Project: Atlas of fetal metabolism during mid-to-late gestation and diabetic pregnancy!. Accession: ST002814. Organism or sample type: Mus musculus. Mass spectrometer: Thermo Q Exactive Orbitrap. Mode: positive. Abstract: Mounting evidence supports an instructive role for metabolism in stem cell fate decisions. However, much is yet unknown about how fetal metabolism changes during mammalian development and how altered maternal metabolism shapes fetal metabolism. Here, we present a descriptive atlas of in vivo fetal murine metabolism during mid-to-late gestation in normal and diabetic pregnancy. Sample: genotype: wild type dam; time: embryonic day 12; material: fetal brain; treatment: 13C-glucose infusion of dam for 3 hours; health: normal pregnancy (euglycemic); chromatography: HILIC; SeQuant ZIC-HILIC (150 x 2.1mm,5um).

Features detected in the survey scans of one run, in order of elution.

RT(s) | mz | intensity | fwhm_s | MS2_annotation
82 | 504.3220 | 3.7e7 | 15 |
82 | 812.5410 | 1.1e6 | 18 |
82 | 590.3586 | 7.6e5 | 12 |
82 | 762.5268 | 5.7e5 | 12 |
82 | 840.5725 | 4.6e5 | 12 |
86 | 654.3296 | 2.0e7 | 14 |
86 | 904.5874 | 2.4e6 | 12 |
86 | 638.3349 | 2.3e6 | 17 |
86 | 902.5738 | 1.9e6 | 14 |
86 | 836.5412 | 1.9e6 | 12 |
86 | 637.3018 | 1.4e6 | 14 |
86 | 72.7027 | 1.2e6 | 11 |
86 | 487.2950 | 1.0e6 | 12 |
86 | 672.3399 | 8.2e5 | 15 |
86 | 724.5255 | 7.1e5 | 23 |
86 | 748.6538 | 7.1e5 | 23 |
86 | 788.5417 | 5.6e5 | 17 |
86 | 740.5191 | 5.4e5 | 31 |
86 | 790.5331 | 5.4e5 | 25 |
86 | 801.5491 | 4.9e5 | 12 |
86 | 774.5381 | 4.4e5 | 17 |
86 | 351.5763 | 4.0e5 | 11 |
86 | 72.8142 | 4.0e5 | 12 |
86 | 441.7862 | 3.7e5 | 14 |
86 | 792.5484 | 3.4e5 | 14 |
88 | 782.5665 | 8.6e6 | 23 |
88 | 502.3145 | 7.7e6 | 20 |
88 | 918.5739 | 5.5e6 | 17 |
88 | 784.5818 | 5.3e6 | 25 |
88 | 808.5819 | 4.7e6 | 23 |
88 | 810.5972 | 3.5e6 | 25 |
88 | 806.5662 | 3.2e6 | 23 |
88 | 768.5666 | 2.9e6 | 14 |
88 | 780.5512 | 1.9e6 | 23 |
88 | 485.2881 | 1.5e6 | 23 |
88 | 834.5965 | 1.5e6 | 26 |
88 | 832.5815 | 1.3e6 | 23 |
88 | 435.3928 | 1.3e6 | 25 |
88 | 836.6116 | 1.1e6 | 23 |
88 | 766.5331 | 1.1e6 | 23 |
88 | 750.5392 | 9.3e5 | 23 |
88 | 623.4972 | 9.0e5 | 17 |
88 | 300.1977 | 7.7e5 | 17 |
88 | 748.5239 | 7.6e5 | 17 |
88 | 84.2845 | 7.5e5 | 11 |
88 | 728.5196 | 7.3e5 | 23 |
88 | 625.5137 | 6.9e5 | 23 |
88 | 680.4780 | 6.3e5 | 17 |
88 | 764.5187 | 6.2e5 | 26 |
88 | 830.5664 | 5.9e5 | 20 |
88 | 256.8495 | 5.7e5 | 20 |
88 | 293.1899 | 5.2e5 | 28 |
88 | 804.5505 | 5.1e5 | 20 |
88 | 86.9512 | 4.3e5 | 23 |
88 | 434.7786 | 4.1e5 | 20 |
88 | 794.6018 | 4.0e5 | 28 |
88 | 84.3960 | 3.9e5 | 23 |
88 | 72.0434 | 3.1e5 | 31 |
88 | 419.3142 | 3.1e5 | 45 | C26H43O4+
88 | 621.4826 | 3.1e5 | 17 |
88 | 87.3991 | 2.7e5 | 28 |
88 | 81.1700 | 2.7e5 | 25 |
91 | 760.5819 | 2.1e7 | 31 | PC 34:1, C42H82NO8P [M+H]+
91 | 758.5664 | 1.6e7 | 28 |
91 | 786.5977 | 6.6e6 | 28 | PC 36:2, C44H84NO8P [M+H]+
91 | 730.5354 | 5.6e6 | 25 |
91 | 704.5195 | 3.6e6 | 28 |
91 | 756.5506 | 3.4e6 | 25 |
91 | 452.3196 | 1.4e6 | 19 |
91 | 81.3940 | 1.3e6 | 25 |
91 | 84.5085 | 1.0e6 | 23 |
91 | 754.5350 | 1.0e6 | 28 |
91 | 466.1740 | 1.0e6 | 23 |
91 | 607.5021 | 9.3e5 | 25 |
91 | 384.7706 | 9.0e5 | 25 |
91 | 338.3404 | 7.2e5 | 28 |
91 | 619.6110 | 6.8e5 | 25 |
91 | 467.3824 | 6.0e5 | 23 |
91 | 718.5714 | 5.4e5 | 31 |
91 | 341.3148 | 5.0e5 | 28 |
91 | 718.5351 | 4.7e5 | 28 |
91 | 433.3773 | 4.2e5 | 25 |
91 | 394.3513 | 4.1e5 | 19 |
91 | 376.3407 | 4.0e5 | 29 |
91 | 795.6053 | 3.4e5 | 11 |
94 | 732.5508 | 2.7e7 | 28 |
94 | 284.2935 | 1.0e7 | 33 |
94 | 566.5678 | 6.2e6 | 28 |
94 | 706.5354 | 4.4e6 | 28 | PC 30:0, C38H76NO8P [M+H]+
94 | 282.3325 | 4.2e6 | 25 |
94 | 265.2516 | 4.1e6 | 33 |
94 | 282.2940 | 3.5e6 | 17 |
94 | 591.5798 | 3.4e6 | 25 |
94 | 153.0905 | 3.0e6 | 28 |
94 | 310.3091 | 2.5e6 | 34 |
94 | 563.1928 | 2.0e6 | 25 |
94 | 142.1222 | 1.8e6 | 25 |
94 | 135.0801 | 1.6e6 | 28 |
94 | 678.5040 | 9.4e5 | 28 |
94 | 746.6025 | 8.2e5 | 34 |
